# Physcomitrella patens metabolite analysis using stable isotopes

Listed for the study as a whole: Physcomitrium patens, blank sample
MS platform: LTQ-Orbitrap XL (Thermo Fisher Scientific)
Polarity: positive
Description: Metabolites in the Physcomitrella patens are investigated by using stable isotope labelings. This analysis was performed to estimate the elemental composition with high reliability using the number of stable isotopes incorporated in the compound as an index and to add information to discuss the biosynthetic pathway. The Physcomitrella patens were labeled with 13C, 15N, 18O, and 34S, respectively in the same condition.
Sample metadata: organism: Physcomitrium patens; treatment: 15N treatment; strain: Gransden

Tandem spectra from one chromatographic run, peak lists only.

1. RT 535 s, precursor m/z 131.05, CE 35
84.96 (100), 113.07 (6)

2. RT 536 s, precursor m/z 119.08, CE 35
72.25 (8), 73.07 (100)

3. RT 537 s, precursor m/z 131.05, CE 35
85.00 (100), 112.98 (6)

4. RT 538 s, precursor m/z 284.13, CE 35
87.07 (19), 105.02 (100), 265.62 (8), 266.64 (68)

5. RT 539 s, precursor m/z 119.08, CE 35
72.09 (7), 73.04 (100)

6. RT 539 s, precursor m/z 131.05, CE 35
85.06 (100)

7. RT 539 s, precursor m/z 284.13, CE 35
87.00 (24), 105.09 (100), 249.13 (5), 265.12 (5), 265.96 (16), 266.72 (59)

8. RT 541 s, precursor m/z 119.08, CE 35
72.97 (100)

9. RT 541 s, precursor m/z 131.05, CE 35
85.02 (100)

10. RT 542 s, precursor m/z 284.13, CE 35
87.12 (19), 104.99 (100), 249.03 (5), 265.74 (9), 266.64 (61)

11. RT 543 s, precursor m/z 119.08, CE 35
72.09 (7), 73.07 (100)

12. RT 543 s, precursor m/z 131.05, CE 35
85.02 (100), 113.04 (5)
